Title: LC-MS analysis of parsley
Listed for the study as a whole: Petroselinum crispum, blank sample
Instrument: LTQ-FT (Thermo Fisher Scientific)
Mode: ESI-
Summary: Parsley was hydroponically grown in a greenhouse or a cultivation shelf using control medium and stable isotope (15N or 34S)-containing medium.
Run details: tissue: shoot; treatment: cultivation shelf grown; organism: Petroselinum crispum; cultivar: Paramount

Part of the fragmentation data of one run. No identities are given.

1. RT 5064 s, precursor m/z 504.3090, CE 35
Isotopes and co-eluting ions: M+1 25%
279.2868/1.00

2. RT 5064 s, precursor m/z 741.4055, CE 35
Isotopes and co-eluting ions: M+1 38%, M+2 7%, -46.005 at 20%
695.4914/1.00
705.3297/0.87
680.5696/0.69
502.5309/0.47
280.2865/0.47
494.2612/0.44
277.2587/0.29
255.2203/0.26
415.3150/0.24
555.6996/0.23
709.5514/0.17
657.6644/0.17
677.6690/0.16
587.6574/0.15
551.7288/0.12
667.4804/0.12
565.3895/0.12
266.9642/0.12
243.0475/0.12
722.3344/0.12
499.3913/0.08

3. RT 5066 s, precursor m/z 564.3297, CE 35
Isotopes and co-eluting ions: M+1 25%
506.4786/1.00
505.3569/0.29
504.3288/0.06

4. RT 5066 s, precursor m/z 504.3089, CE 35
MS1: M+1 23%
279.2696/1.00
224.1457/0.03

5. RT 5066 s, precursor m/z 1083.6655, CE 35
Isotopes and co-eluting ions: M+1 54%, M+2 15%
1021.7823/1.00
823.2749/0.55
1025.1886/0.40
991.7609/0.37
752.3671/0.20
630.2827/0.08

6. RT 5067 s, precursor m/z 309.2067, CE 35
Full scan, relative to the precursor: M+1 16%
291.2346/1.00
209.0640/0.57

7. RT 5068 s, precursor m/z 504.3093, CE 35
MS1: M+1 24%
279.2696/1.00

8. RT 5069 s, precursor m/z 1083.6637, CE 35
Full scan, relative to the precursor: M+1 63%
891.2825/1.00
1011.4720/0.82
461.2888/0.61
828.4344/0.41
770.7772/0.32
360.2608/0.30

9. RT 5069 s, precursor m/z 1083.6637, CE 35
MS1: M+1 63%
985.5845/1.00
886.2052/0.98
728.5039/0.87
998.7383/0.80
721.5676/0.52
565.2786/0.30
563.5590/0.28
564.4545/0.19

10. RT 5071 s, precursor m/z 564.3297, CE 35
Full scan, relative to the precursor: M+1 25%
504.4000/1.00

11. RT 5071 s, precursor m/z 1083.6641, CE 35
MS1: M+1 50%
776.6135/1.00
563.1382/0.91
1065.8002/0.57
1037.1924/0.51
1063.7930/0.23

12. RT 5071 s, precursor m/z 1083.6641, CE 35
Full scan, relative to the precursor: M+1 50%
743.8158/1.00
1065.8625/0.51
530.3112/0.26
974.4008/0.25
1022.2571/0.15
748.4355/0.07

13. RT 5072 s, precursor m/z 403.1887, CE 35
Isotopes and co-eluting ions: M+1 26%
152.9856/1.00
385.3369/0.14
357.1135/0.10
339.2853/0.10
171.0051/0.05

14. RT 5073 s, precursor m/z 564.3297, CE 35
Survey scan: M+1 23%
504.3458/1.00

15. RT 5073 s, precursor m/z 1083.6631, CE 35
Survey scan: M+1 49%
1048.0151/1.00
777.3469/0.87
565.6573/0.69
1066.6072/0.62
930.9391/0.55
1022.7896/0.18

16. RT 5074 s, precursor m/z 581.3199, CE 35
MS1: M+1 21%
504.4158/1.00
433.3450/0.11
274.1285/0.05
309.0393/0.04
437.6735/0.04
253.1186/0.04
493.2432/0.03
507.4720/0.03
563.3347/0.03
380.9362/0.03

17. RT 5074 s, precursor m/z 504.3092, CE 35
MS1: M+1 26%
279.2547/1.00
280.2496/0.46
224.1401/0.03

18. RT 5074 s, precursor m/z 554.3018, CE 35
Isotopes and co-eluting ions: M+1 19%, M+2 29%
504.4337/1.00
536.2315/0.11
518.4261/0.07
497.2319/0.05
402.9186/0.04
510.8226/0.04

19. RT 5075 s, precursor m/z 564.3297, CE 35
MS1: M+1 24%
504.3542/1.00

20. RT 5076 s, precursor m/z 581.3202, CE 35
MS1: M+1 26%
504.3804/1.00
535.2227/0.04
195.0993/0.04
563.7338/0.04
545.3737/0.03
280.8371/0.03

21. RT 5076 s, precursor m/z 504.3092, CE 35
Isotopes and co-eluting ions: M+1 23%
279.2777/1.00

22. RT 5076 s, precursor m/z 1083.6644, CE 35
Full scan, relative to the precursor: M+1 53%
1067.2612/1.00
913.5118/0.67
1041.1360/0.45
636.5294/0.39
1049.6641/0.23
925.6527/0.18
795.2004/0.09

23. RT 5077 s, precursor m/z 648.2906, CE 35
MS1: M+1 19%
564.3046/1.00
504.3370/0.26
279.2210/0.07
601.7680/0.07
562.1150/0.05
505.9602/0.05
477.5065/0.05
604.2764/0.05
524.5358/0.04
578.3939/0.04
517.5601/0.03

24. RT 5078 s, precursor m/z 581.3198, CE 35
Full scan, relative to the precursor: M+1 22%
504.4078/1.00
493.4154/0.10
255.2397/0.05
563.6547/0.04
433.2751/0.04

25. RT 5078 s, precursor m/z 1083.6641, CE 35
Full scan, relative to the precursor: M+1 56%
943.8057/1.00
719.4377/0.78
1067.6262/0.16

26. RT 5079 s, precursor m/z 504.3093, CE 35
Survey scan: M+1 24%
279.2909/1.00
280.2850/0.47

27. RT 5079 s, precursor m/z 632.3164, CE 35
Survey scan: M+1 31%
279.2663/1.00
614.5228/0.95
572.2833/0.48
615.5398/0.42
504.4405/0.42
271.9276/0.36
587.7942/0.36
588.6994/0.33
334.2911/0.30
551.5456/0.25
474.5367/0.22
501.5413/0.21
352.2736/0.19
334.9435/0.18
345.1810/0.18
460.0545/0.18
517.8442/0.17
447.3738/0.17
544.7834/0.16
563.9704/0.16
324.1478/0.13
495.8356/0.13
557.5358/0.11
281.8435/0.08
613.7944/0.07
600.1011/0.06

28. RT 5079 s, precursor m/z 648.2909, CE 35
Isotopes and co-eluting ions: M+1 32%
564.2980/1.00
504.3783/0.18
601.2917/0.05
587.5556/0.04
482.4426/0.03

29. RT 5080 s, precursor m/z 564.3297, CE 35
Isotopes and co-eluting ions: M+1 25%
505.3792/1.00
504.3914/0.50

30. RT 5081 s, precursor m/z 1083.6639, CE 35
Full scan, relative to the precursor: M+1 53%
1066.0850/1.00
405.3232/0.77
709.6580/0.69
765.5168/0.65
1024.0238/0.22
859.5017/0.21

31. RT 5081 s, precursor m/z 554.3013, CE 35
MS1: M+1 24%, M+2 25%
504.4678/1.00
329.1843/0.22
304.2366/0.11
536.5268/0.09
512.2165/0.09
310.0523/0.07
509.3051/0.07
510.3734/0.05
231.0406/0.04
486.0220/0.04
535.4858/0.04
468.2691/0.04
480.5388/0.04
495.5342/0.04

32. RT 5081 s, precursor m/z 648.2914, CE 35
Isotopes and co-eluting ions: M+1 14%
564.2752/1.00
504.3873/0.18
630.3185/0.08
398.3922/0.05
588.2358/0.04
548.4485/0.04
604.5126/0.04
461.4378/0.04

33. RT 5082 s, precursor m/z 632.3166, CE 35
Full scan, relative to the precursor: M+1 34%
201.2108/1.00
596.8582/0.24
251.0692/0.22
465.7621/0.21
572.3859/0.19
476.4046/0.19
447.3741/0.18
473.1140/0.17
434.3246/0.16
377.8937/0.14
351.2307/0.14
533.5178/0.12
564.5629/0.11
352.2072/0.10
216.2163/0.09
594.5155/0.08
308.3836/0.08
613.5378/0.08
448.4933/0.08
317.0589/0.06
379.9398/0.06
278.2974/0.06
371.2911/0.06
614.6799/0.05
310.2197/0.05
280.1708/0.05
305.9828/0.05
307.0864/0.03

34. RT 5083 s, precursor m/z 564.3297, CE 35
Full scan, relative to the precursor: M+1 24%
505.3640/1.00
504.3934/0.38

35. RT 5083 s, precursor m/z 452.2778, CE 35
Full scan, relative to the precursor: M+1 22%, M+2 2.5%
255.2662/1.00

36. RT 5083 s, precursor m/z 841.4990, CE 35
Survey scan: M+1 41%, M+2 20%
629.1819/1.00
591.2636/0.76
563.0052/0.61
647.3641/0.49
609.3745/0.48
269.1708/0.47
379.0807/0.46
397.3429/0.44
805.1088/0.29
556.5149/0.19
721.5781/0.19
807.5911/0.19
822.7399/0.18
277.1628/0.17
823.3742/0.17
796.0098/0.17
794.6817/0.15
779.2513/0.14
776.5016/0.13
545.4979/0.13
707.7307/0.11
781.2298/0.11
813.9291/0.10
265.1390/0.09
529.0564/0.08
669.2618/0.08
749.6505/0.08
561.2773/0.08

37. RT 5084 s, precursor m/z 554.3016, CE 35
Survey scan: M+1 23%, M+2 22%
504.3714/1.00
536.4234/0.25
245.2533/0.04
537.2657/0.04
396.4134/0.04

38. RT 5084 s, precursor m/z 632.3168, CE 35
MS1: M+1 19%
279.3061/1.00
201.0220/0.27
572.2298/0.23
595.5395/0.21
614.1787/0.17
584.0712/0.15
612.9794/0.14
559.5253/0.14
462.2860/0.13
476.0736/0.12
542.5513/0.11
350.1484/0.11
447.1910/0.10
448.8130/0.09
504.5156/0.09
493.4393/0.09
564.0984/0.09
466.5345/0.08
554.3487/0.08
591.5948/0.06
615.4193/0.06
377.0483/0.05
312.3878/0.05
604.8159/0.04
183.0730/0.04
476.7184/0.04
464.5298/0.03

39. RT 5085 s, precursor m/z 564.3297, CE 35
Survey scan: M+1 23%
505.4000/1.00
504.4056/0.29

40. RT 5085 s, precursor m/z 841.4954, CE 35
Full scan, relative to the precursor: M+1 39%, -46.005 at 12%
397.2562/1.00
269.2742/0.87
591.2374/0.81
379.1991/0.56
797.3890/0.42
587.5524/0.40
795.3644/0.37
709.5829/0.35
736.5655/0.31
443.4407/0.30
629.0978/0.28
461.0826/0.24
524.3911/0.18
489.0297/0.17
739.5222/0.12
456.9299/0.12
485.3394/0.12
609.0447/0.12
415.4323/0.09
820.6987/0.06
564.3057/0.05
616.7703/0.04
563.4893/0.04

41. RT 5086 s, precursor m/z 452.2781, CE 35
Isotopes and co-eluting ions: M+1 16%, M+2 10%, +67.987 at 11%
255.2602/1.00

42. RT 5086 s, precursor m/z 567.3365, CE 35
507.4352/1.00
506.4020/0.35
505.5250/0.21
399.0984/0.04
523.4368/0.04

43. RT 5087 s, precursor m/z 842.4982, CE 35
591.2577/1.00
609.7484/0.91
269.1090/0.83
823.5629/0.76
798.4359/0.75
534.1387/0.60
648.5613/0.54
592.5854/0.54
560.7211/0.51
782.8824/0.48
782.1716/0.44
824.4345/0.41
800.8273/0.39
647.3757/0.39
379.1920/0.33
278.3017/0.29
282.9639/0.28
416.3289/0.26
374.3753/0.25
250.2707/0.25
459.2181/0.23
740.8015/0.22
575.7419/0.20
563.1441/0.18
608.9810/0.16
277.2035/0.16
546.2245/0.10
279.3299/0.10

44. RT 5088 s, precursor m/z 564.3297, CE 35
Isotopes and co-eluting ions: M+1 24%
506.4113/1.00
505.5220/0.23
504.3825/0.09

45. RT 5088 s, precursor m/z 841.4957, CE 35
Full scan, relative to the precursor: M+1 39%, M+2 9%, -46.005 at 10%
629.4549/1.00
397.2704/0.98
591.2640/0.67
415.4659/0.40
269.1248/0.33
429.2838/0.31
249.2112/0.31
409.4381/0.30
783.2766/0.26
777.6868/0.26
267.8827/0.24
550.5272/0.24
734.7939/0.23
657.0836/0.23
709.5611/0.21
835.8361/0.21
393.1288/0.20
490.1464/0.19
725.3956/0.17
609.3514/0.14
253.9306/0.14
805.5369/0.13
286.9886/0.10
773.4882/0.10
537.1804/0.09
545.2884/0.09
797.3444/0.09
658.3589/0.08

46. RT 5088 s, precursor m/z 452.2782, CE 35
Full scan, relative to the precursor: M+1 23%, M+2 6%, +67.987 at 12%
196.1458/1.00
214.1409/0.92
406.4074/0.56
152.9357/0.47
257.8368/0.24
269.2232/0.17
391.4456/0.16
433.4850/0.15
425.2819/0.15
362.0728/0.14
356.4250/0.12
416.5021/0.12
408.3664/0.10
415.4951/0.09
324.9854/0.08
330.2321/0.08
139.8571/0.07
408.9787/0.06
222.2838/0.06
443.0274/0.06
434.3584/0.05
151.1047/0.04

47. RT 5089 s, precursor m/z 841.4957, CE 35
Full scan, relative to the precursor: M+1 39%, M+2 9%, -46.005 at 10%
798.4706/1.00
563.3660/0.75
591.8095/0.65
379.3412/0.63
782.4583/0.58
249.0244/0.39
769.6438/0.39
712.2395/0.38
648.3589/0.32
630.4698/0.26
671.9741/0.26
290.1617/0.26
710.5156/0.25
566.4691/0.22
269.1285/0.20
629.3584/0.18
564.1337/0.18
698.3016/0.17
784.7540/0.16
814.5572/0.14
757.9399/0.14
397.3641/0.14
763.1019/0.13

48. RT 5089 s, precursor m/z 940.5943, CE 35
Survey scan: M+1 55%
538.3350/1.00
677.2994/0.70
921.9052/0.54
886.7095/0.40
631.2493/0.24

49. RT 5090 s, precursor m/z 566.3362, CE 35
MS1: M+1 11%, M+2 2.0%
506.3989/1.00
505.5421/0.22
504.4030/0.08

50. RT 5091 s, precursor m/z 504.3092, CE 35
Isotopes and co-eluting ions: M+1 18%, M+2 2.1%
279.2477/1.00

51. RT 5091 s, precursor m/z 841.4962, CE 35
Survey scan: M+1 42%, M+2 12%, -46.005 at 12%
806.8096/1.00
782.8265/0.78
609.4587/0.61
796.2891/0.60
527.3693/0.42
784.4054/0.41
563.0035/0.40
545.1757/0.38
479.1901/0.35
509.9677/0.34
779.5881/0.31
610.4824/0.29
591.0980/0.28
463.4134/0.25
808.7425/0.20
648.2936/0.17
750.0215/0.17
596.3060/0.17
253.1047/0.17
806.1981/0.15
759.0363/0.14
825.3275/0.14
807.6012/0.13
721.4664/0.11
771.4962/0.10
748.5921/0.09
379.2532/0.09
823.5175/0.08
